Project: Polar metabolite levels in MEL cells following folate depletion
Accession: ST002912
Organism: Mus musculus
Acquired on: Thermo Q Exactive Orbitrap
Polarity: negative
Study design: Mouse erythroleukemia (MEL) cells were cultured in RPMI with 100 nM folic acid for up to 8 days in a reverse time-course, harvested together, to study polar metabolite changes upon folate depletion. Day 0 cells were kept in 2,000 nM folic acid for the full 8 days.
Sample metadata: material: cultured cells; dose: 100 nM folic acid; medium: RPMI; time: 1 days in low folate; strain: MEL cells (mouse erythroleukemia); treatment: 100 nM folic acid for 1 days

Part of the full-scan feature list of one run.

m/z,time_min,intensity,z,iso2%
76.970,4.09,6.9e5,-,-
95.980,4.17,6.4e5,-,-
94.981,4.26,1.2e7,-,-
94.981,4.34,1.3e7,-,-
178.051,4.34,4.6e6,1,-
172.958,4.34,1.3e6,-,-
95.980,4.34,6.7e5,-,-
103.004,4.34,6.5e5,-,-
75.009,4.36,8.8e5,1,-
87.009,4.39,1.0e6,1,-
132.013,4.41,1.1e6,-,-
94.981,4.46,1.2e7,1,-
218.104,4.46,4.9e6,1,-
89.025,4.46,1.6e6,-,-
87.009,4.46,1.2e6,-,-
95.980,4.51,7.1e5,-,-
76.970,4.51,6.5e5,-,-
94.981,4.53,1.3e7,1,4
129.020,4.60,7.5e6,-,-
89.025,4.60,2.8e6,-,-
172.958,4.60,1.9e6,-,-
111.009,4.60,1.3e6,-,-
232.925,4.60,9.7e5,-,-
73.030,4.60,6.8e5,-,-
85.030,4.60,6.5e5,-,-
243.082,4.60,5.7e5,-,-
189.005,4.68,1.7e6,1,2
115.071,4.68,1.3e6,1,-
379.017,4.68,8.6e5,1,4
107.037,4.75,1.8e6,-,-
132.057,4.75,1.6e6,-,-
106.041,4.75,1.5e6,-,-
166.055,4.75,1.4e6,-,-
221.031,4.75,1.1e6,1,-
121.052,4.75,9.1e5,-,-
145.052,4.75,8.8e5,-,-
161.010,4.75,8.3e5,-,-
171.068,4.75,7.4e5,-,-
163.063,4.75,7.3e5,-,-
148.052,4.75,7.0e5,-,-
109.041,4.75,6.7e5,-,-
232.925,4.75,6.7e5,-,-
89.025,4.77,3.0e6,-,-
117.020,4.77,2.9e6,1,-
111.009,4.77,1.3e6,-,-
85.030,4.77,7.2e5,-,-
130.051,4.77,6.6e5,-,-
95.980,4.87,6.9e5,-,-
130.051,4.87,6.1e5,1,-
174.099,4.89,1.1e7,-,-
164.072,4.89,5.5e6,1,-
170.092,4.89,9.4e5,1,4
173.096,4.89,9.0e5,-,-
76.970,4.89,6.8e5,-,-
122.968,4.92,6.7e5,-,-
116.960,4.92,6.2e5,-,-
172.958,5.11,2.4e6,-,-
232.925,5.11,1.2e6,-,-
130.051,5.11,7.8e5,-,-
89.025,5.16,3.0e6,-,-
94.981,5.21,1.2e7,-,-
172.958,5.26,3.0e6,-,-
100.986,5.26,2.0e6,-,-
232.925,5.26,1.7e6,-,-
111.009,5.26,1.7e6,-,-
117.020,5.26,8.1e5,-,-
208.986,5.26,6.7e5,-,-
130.051,5.26,6.7e5,-,-
95.980,5.26,6.4e5,-,-
144.031,5.26,6.1e5,-,-
310.903,5.26,6.0e5,-,-
89.025,5.33,2.2e7,-,-
95.980,5.43,6.7e5,-,-
131.091,5.45,2.1e6,-,-
89.025,5.47,6.0e7,-,-
147.030,5.50,1.3e6,-,-
294.994,5.50,8.3e5,1,-
130.088,5.55,3.1e7,1,1
131.091,5.55,2.1e6,1,-
137.105,5.57,8.6e6,-,-
89.025,5.64,7.5e7,1,1
89.025,5.69,7.9e7,1,1
100.986,5.69,1.7e6,-,-
128.036,5.71,1.9e6,-,-
90.028,5.83,2.5e6,-,-
111.009,5.86,1.5e6,-,-
221.013,5.93,1.0e6,-,-
99.009,5.93,9.5e5,-,-
90.028,5.95,2.5e6,-,-
160.062,5.95,1.3e6,-,-
128.036,5.98,3.2e6,1,2
130.023,5.98,7.1e5,-,-
85.030,6.00,9.4e5,-,-
130.088,6.02,2.4e7,1,-
89.025,6.07,7.2e7,-,-
111.009,6.17,3.4e6,-,-
221.013,6.17,2.0e6,-,-
90.028,6.21,2.2e6,-,-
102.020,6.21,1.0e6,-,-
111.009,6.26,4.1e6,-,-
